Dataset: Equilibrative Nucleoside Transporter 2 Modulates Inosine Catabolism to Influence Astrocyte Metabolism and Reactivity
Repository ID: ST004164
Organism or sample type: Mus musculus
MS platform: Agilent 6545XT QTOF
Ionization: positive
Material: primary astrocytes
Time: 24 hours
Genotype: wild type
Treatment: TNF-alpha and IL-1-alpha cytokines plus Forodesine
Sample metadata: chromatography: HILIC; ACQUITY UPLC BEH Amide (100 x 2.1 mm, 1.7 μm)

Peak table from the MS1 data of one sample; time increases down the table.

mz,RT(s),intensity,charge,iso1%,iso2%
96.922,113,7.0e2,-,-,-
159.059,113,6.2e2,-,-,-
83.085,113,6.0e2,-,-,-
416.969,113,5.8e2,-,-,-
120.020,113,5.7e2,-,-,-
285.173,113,4.5e2,-,-,-
202.105,113,3.2e2,-,-,-
399.347,114,1.1e3,-,-,-
91.054,114,9.9e2,-,-,-
181.999,114,8.9e2,-,-,-
244.011,114,8.2e2,-,-,-
183.996,114,7.6e2,-,-,-
425.362,114,7.2e2,-,-,-
239.015,114,7.1e2,-,-,-
165.010,114,6.9e2,-,-,-
391.284,114,6.8e2,-,-,-
183.021,114,5.9e2,-,-,-
225.035,114,5.6e2,-,-,-
111.044,114,5.4e2,-,-,-
442.059,114,4.7e2,-,-,-
290.123,114,4.2e2,-,-,-
99.055,114,3.6e2,-,-,-
446.053,114,1.3e3,-,-,-
141.010,114,1.3e3,-,-,-
149.024,114,1.2e3,-,-,-
118.065,114,9.4e2,-,-,-
711.067,114,9.3e2,-,-,-
77.038,114,9.1e2,-,-,-
717.058,114,5.2e2,-,-,-
713.065,115,1.2e3,-,-,-
444.056,115,1.1e3,-,-,-
499.056,115,1.0e3,-,-,-
393.050,115,9.4e2,-,-,-
448.049,115,8.9e2,-,-,-
497.059,115,6.8e2,-,-,-
501.053,115,6.2e2,-,-,-
709.071,115,5.2e2,-,-,-
391.053,115,1.1e3,-,-,-
715.062,115,9.9e2,-,-,-
395.047,115,4.2e2,-,-,-
554.057,116,3.4e2,-,-,-
1190.090,116,3.1e2,-,-,-
553.057,117,3.9e2,-,-,-
552.059,120,4.6e2,-,-,-
1194.085,121,5.8e2,-,-,-
1196.082,121,5.4e2,-,-,-
1192.088,121,4.8e2,-,-,-
73.034,123,5.4e2,-,-,-
1198.079,123,3.5e2,-,-,-
124.041,123,9.9e2,-,-,-
181.038,124,1.4e3,-,-,-
90.061,124,1.1e3,-,-,-
126.037,124,6.9e2,-,-,-
143.064,125,1.1e3,-,-,-
71.037,125,9.8e2,-,-,-
194.070,125,5.8e2,-,-,-
107.087,125,9.7e2,-,-,-
234.041,125,8.3e2,-,-,-
249.070,125,4.3e2,-,-,-
446.053,125,3.2e2,-,-,-
342.044,126,7.3e2,-,-,-
196.067,126,6.8e2,-,-,-
336.052,126,1.0e3,-,-,-
289.040,126,6.3e2,-,-,-
83.911,127,1.4e3,-,-,-
112.050,127,8.9e2,-,-,-
85.910,127,6.4e2,-,-,-
288.005,127,6.0e2,-,-,-
235.002,127,5.0e2,-,-,-
290.002,127,9.8e2,-,-,-
345.002,127,8.5e2,-,-,-
341.007,127,6.1e2,-,-,-
185.993,127,5.1e2,-,-,-
81.913,127,3.7e2,-,-,-
358.979,127,3.7e2,-,-,-
343.005,128,9.9e2,-,-,-
99.044,128,7.1e2,-,-,-
85.065,128,5.0e2,-,-,-
291.998,128,4.8e2,-,-,-
199.970,128,4.8e2,-,-,-
126.020,128,3.9e2,-,-,-
115.001,128,3.6e2,-,-,-
165.054,128,3.5e2,-,-,-
360.976,128,3.0e2,-,-,-
81.070,128,1.2e3,-,-,-
399.347,128,1.0e3,1,31,-
110.045,128,8.9e2,-,-,-
78.985,128,7.7e2,-,-,-
202.927,128,4.4e2,-,-,-
93.019,128,4.2e2,-,-,-
349.957,128,4.0e2,-,-,-
71.086,128,3.7e2,-,-,-
313.096,128,3.4e2,-,-,-
346.999,128,3.3e2,-,-,-
186.954,129,7.4e2,-,-,-
121.101,129,7.2e2,-,-,-
188.951,129,6.1e2,-,-,-
100.076,129,5.8e2,-,-,-
236.999,129,5.2e2,-,-,-
204.926,129,5.1e2,-,-,-
197.973,129,4.8e2,-,-,-
111.044,129,4.8e2,-,-,-
347.961,129,4.6e2,-,-,-
154.086,129,3.7e2,-,-,-
226.107,129,3.7e2,-,-,-
314.092,129,3.6e2,-,-,-
82.914,129,2.9e2,-,-,-
191.910,129,2.7e2,-,-,-
427.377,129,8.7e2,-,-,-
199.091,129,4.7e2,-,-,-
128.034,129,3.4e2,-,-,-
80.948,130,9.5e2,-,-,-
153.091,130,5.7e2,-,-,-
112.076,130,4.7e2,-,-,-
193.122,130,3.2e2,-,-,-
88.076,130,2.4e2,-,-,-
93.070,130,9.3e2,-,-,-
112.895,130,8.8e2,-,-,-
80.050,130,4.8e2,-,-,-
199.983,130,3.9e2,-,-,-
102.091,130,3.6e2,-,-,-
83.050,130,2.8e2,-,-,-
85.028,131,9.0e2,-,-,-
239.046,131,7.5e2,-,-,-
144.011,131,5.5e2,-,-,-
90.038,131,5.3e2,-,-,-
182.081,131,4.9e2,-,-,-
125.096,131,4.6e2,-,-,-
86.006,131,4.2e2,-,-,-
57.070,131,4.1e2,-,-,-
96.045,131,3.6e2,-,-,-
58.029,131,3.4e2,-,-,-
82.998,131,3.3e2,-,-,-
94.040,131,2.8e2,-,-,-
315.111,131,1.3e3,-,-,-
156.048,131,8.4e2,-,-,-
239.186,131,7.9e2,-,-,-
171.059,131,7.0e2,-,-,-
139.032,131,6.5e2,-,-,-
89.042,131,5.8e2,-,-,-
179.079,131,5.6e2,-,-,-
119.035,131,3.8e2,-,-,-
82.029,131,3.8e2,-,-,-
157.043,132,1.0e3,-,-,-
57.034,132,6.5e2,-,-,-
98.006,132,4.5e2,-,-,-
112.022,132,4.1e2,-,-,-
117.110,132,3.9e2,-,-,-
154.034,132,3.2e2,-,-,-
149.096,132,2.4e2,-,-,-
110.035,132,1.2e3,-,-,-
79.054,132,1.2e3,-,-,-
107.049,132,1.2e3,-,-,-
210.050,132,4.5e2,-,-,-
243.041,132,3.8e2,-,-,-
130.050,132,2.8e2,-,-,-
96.922,133,8.5e2,-,-,-
190.015,133,3.9e2,-,-,-
130.086,133,3.7e2,-,-,-
141.102,133,3.1e2,-,-,-
124.077,133,5.8e2,-,-,-
297.154,133,5.0e2,-,-,-
123.117,133,4.9e2,-,-,-
82.945,133,3.8e2,-,-,-
202.180,134,8.1e2,-,-,-
131.049,134,6.8e2,-,-,-
89.059,134,3.1e2,-,-,-
114.894,134,3.9e2,-,-,-
258.054,134,3.7e2,-,-,-
269.088,134,3.5e2,-,-,-
303.010,134,3.1e2,-,-,-
158.084,134,2.4e2,-,-,-
132.080,135,1.0e3,-,-,-
168.065,135,8.4e2,-,-,-
146.060,135,7.9e2,-,-,-
124.086,135,5.2e2,-,-,-
227.095,135,4.3e2,-,-,-
106.066,135,4.0e2,-,-,-
144.080,135,3.9e2,-,-,-
157.086,135,3.0e2,-,-,-
147.988,135,1.1e3,-,-,-
247.074,135,7.4e2,-,-,-
253.075,135,6.6e2,-,-,-
118.065,135,4.7e2,-,-,-
413.265,135,3.7e2,-,-,-
196.053,135,3.5e2,-,-,-
121.064,135,3.3e2,-,-,-
133.085,135,2.4e2,-,-,-
109.101,136,6.6e2,-,-,-
240.043,136,6.1e2,-,-,-
83.050,136,3.5e2,-,-,-
136.051,136,1.2e3,-,-,-
242.128,136,8.8e2,-,-,-
95.060,136,8.5e2,-,-,-
130.065,136,4.8e2,-,-,-
111.055,136,4.7e2,-,-,-
156.077,136,4.3e2,-,-,-
359.127,136,3.5e2,-,-,-
205.097,137,6.8e2,-,-,-
170.118,137,3.7e2,-,-,-
181.124,137,3.2e2,-,-,-
174.038,138,9.9e2,-,-,-
421.328,138,6.1e2,-,-,-
94.065,138,4.4e2,-,-,-
74.096,138,3.6e2,-,-,-
154.133,138,7.3e2,-,-,-
129.102,138,4.7e2,-,-,-
447.344,138,4.4e2,-,-,-
393.286,138,3.6e2,-,-,-
108.044,138,3.5e2,-,-,-
149.096,138,2.4e2,-,-,-
159.028,139,9.3e2,-,-,-
253.129,139,5.8e2,-,-,-
251.982,139,5.1e2,-,-,-
395.089,139,5.0e2,-,-,-
165.091,139,3.4e2,-,-,-
139.075,139,7.2e2,-,-,-
114.092,139,3.1e2,-,-,-
211.134,139,2.9e2,-,-,-
111.080,140,7.0e2,-,-,-
326.091,140,6.8e2,-,-,-
241.024,140,4.5e2,-,-,-
89.042,140,4.1e2,-,-,-
257.068,140,3.5e2,-,-,-
170.128,140,5.2e2,-,-,-
82.914,140,2.9e2,-,-,-
215.138,140,2.7e2,-,-,-
204.116,141,1.3e3,-,-,-
355.117,141,8.5e2,-,-,-
222.084,141,7.9e2,-,-,-
156.048,141,6.4e2,-,-,-
162.021,141,5.9e2,-,-,-
173.074,141,4.8e2,-,-,-
136.075,141,4.4e2,-,-,-
250.987,141,3.9e2,-,-,-
229.027,141,3.7e2,-,-,-
135.081,141,3.2e2,-,-,-
170.027,141,1.2e3,-,-,-
100.040,141,9.9e2,-,-,-
219.043,141,8.7e2,-,-,-
213.032,141,8.0e2,-,-,-
98.006,141,6.8e2,-,-,-
168.011,141,5.9e2,-,-,-
322.022,141,4.9e2,-,-,-
102.001,141,4.8e2,-,-,-
247.056,141,3.9e2,-,-,-
246.067,142,1.2e3,-,-,-
306.049,142,9.8e2,-,-,-
114.066,142,9.7e2,-,-,-
250.080,142,9.0e2,-,-,-
228.098,142,6.4e2,-,-,-
126.001,142,4.5e2,-,-,-
95.024,142,4.4e2,-,-,-
302.039,142,4.3e2,-,-,-
267.040,142,3.9e2,-,-,-
183.077,142,3.8e2,-,-,-
377.184,142,3.7e2,-,-,-
102.091,142,3.7e2,-,-,-
173.038,142,3.3e2,-,-,-
109.039,142,2.8e2,-,-,-
101.070,142,6.7e2,-,-,-
233.058,142,4.5e2,-,-,-
324.006,142,3.6e2,-,-,-
169.133,142,3.5e2,-,-,-
255.040,142,2.9e2,-,-,-
128.016,143,7.6e2,-,-,-
122.096,143,6.4e2,-,-,-
223.021,143,6.4e2,-,-,-
159.060,143,6.2e2,-,-,-
183.102,143,5.3e2,-,-,-
118.122,143,5.1e2,-,-,-
80.050,143,3.4e2,-,-,-
109.076,143,1.0e3,-,-,-
202.106,143,8.2e2,-,-,-
90.055,143,7.3e2,-,-,-
101.060,143,5.7e2,-,-,-
266.074,143,5.4e2,-,-,-
87.044,143,4.5e2,-,-,-
152.107,143,3.2e2,-,-,-
185.118,143,2.6e2,-,-,-
113.060,144,7.0e2,-,-,-
231.083,144,6.5e2,-,-,-
163.096,144,5.5e2,-,-,-
184.096,144,4.6e2,-,-,-
103.039,144,4.4e2,-,-,-
89.060,144,3.7e2,-,-,-
82.998,144,3.6e2,-,-,-
98.975,144,1.3e3,-,-,-
153.064,144,4.1e2,-,-,-
128.126,144,3.9e2,-,-,-
225.206,144,3.3e2,-,-,-
160.901,145,5.0e2,-,-,-
94.065,145,4.3e2,-,-,-
88.040,145,3.2e2,-,-,-
170.117,145,2.9e2,-,-,-
144.927,146,1.3e3,-,-,-
269.161,146,4.7e2,-,-,-
222.113,146,4.6e2,-,-,-
124.025,146,3.6e2,-,-,-
143.027,146,5.5e2,-,-,-
147.169,146,5.1e2,-,-,-
288.289,146,4.8e2,-,-,-
231.025,147,4.1e2,-,-,-
193.121,147,4.0e2,-,-,-
269.056,147,3.3e2,-,-,-
248.071,147,2.6e2,-,-,-
83.085,148,3.1e2,-,-,-
209.053,148,1.2e3,-,-,-
96.080,148,8.3e2,-,-,-
156.029,148,8.3e2,-,-,-
169.061,148,8.0e2,-,-,-
162.013,148,5.3e2,-,-,-
292.096,149,8.0e2,-,-,-
130.142,149,7.5e2,-,-,-
204.226,149,6.6e2,-,-,-
229.063,149,5.3e2,-,-,-
233.014,149,5.2e2,-,-,-
234.091,149,5.1e2,-,-,-
156.112,149,2.7e2,-,-,-
183.002,149,1.2e3,-,-,-
69.070,149,1.1e3,-,-,-
91.054,149,1.1e3,-,-,-
94.041,149,1.0e3,-,-,-
155.026,149,8.8e2,-,-,-
141.010,149,8.8e2,-,-,-
107.049,149,7.9e2,-,-,-
131.007,149,5.6e2,-,-,-
243.133,149,4.0e2,-,-,-
499.018,149,3.6e2,-,-,-
159.168,150,1.1e3,-,-,-
125.015,150,9.2e2,-,-,-
155.008,150,8.4e2,-,-,-
134.118,150,6.9e2,-,-,-
275.979,150,6.6e2,-,-,-
225.132,150,6.0e2,-,-,-
182.003,150,5.7e2,-,-,-
497.021,150,4.9e2,-,-,-
196.143,150,4.8e2,-,-,-
148.039,150,4.7e2,-,-,-
143.154,150,4.4e2,-,-,-
172.181,150,4.2e2,-,-,-
212.129,150,3.1e2,-,-,-
211.133,150,3.0e2,-,-,-
106.066,150,9.9e2,-,-,-
82.065,150,9.6e2,-,-,-
110.096,150,7.8e2,-,-,-
337.142,150,6.4e2,-,-,-
108.056,150,4.7e2,-,-,-
226.107,150,4.0e2,-,-,-
144.065,150,2.8e2,-,-,-
87.100,151,1.3e3,-,-,-
76.997,151,8.5e2,-,-,-
115.076,151,7.0e2,-,-,-
281.988,151,6.8e2,-,-,-
156.076,151,5.9e2,-,-,-
137.097,151,4.6e2,-,-,-
228.006,151,4.1e2,-,-,-
92.028,151,1.4e3,-,-,-
150.058,151,1.1e3,-,-,-
198.197,151,9.7e2,-,-,-
159.065,151,8.6e2,-,-,-
297.961,151,3.4e2,-,-,-
125.071,152,7.6e2,-,-,-
228.193,152,4.2e2,-,-,-
87.044,152,4.1e2,-,-,-
128.126,152,3.5e2,-,-,-
186.075,152,3.0e2,-,-,-
519.381,152,2.9e2,-,-,-
56.049,152,1.3e3,-,-,-
104.053,152,1.3e3,-,-,-
180.077,152,5.7e2,-,-,-
140.126,152,3.9e2,-,-,-
261.174,153,3.2e2,-,-,-
100.022,153,3.0e2,-,-,-
428.071,153,1.1e3,-,-,-
374.023,153,9.6e2,-,-,-
153.138,153,5.7e2,-,-,-
96.068,153,5.3e2,-,-,-
205.993,153,4.6e2,-,-,-
99.099,153,4.1e2,-,-,-
103.039,153,3.8e2,-,-,-
114.092,153,3.3e2,-,-,-
217.028,154,1.3e3,-,-,-
394.121,154,1.0e3,-,-,-
157.169,154,4.6e2,-,-,-
86.006,154,3.6e2,-,-,-
225.206,154,3.0e2,-,-,-
283.069,155,4.8e2,-,-,-
331.109,155,4.4e2,-,-,-
88.076,155,3.6e2,-,-,-
81.913,155,3.6e2,-,-,-
277.062,155,8.8e2,-,-,-
241.079,155,8.5e2,-,-,-
155.081,155,7.0e2,-,-,-
393.089,155,5.1e2,-,-,-
109.039,155,5.1e2,-,-,-
146.118,155,3.1e2,-,-,-
174.014,155,2.9e2,-,-,-
102.055,156,1.2e3,-,-,-
75.055,156,1.1e3,-,-,-
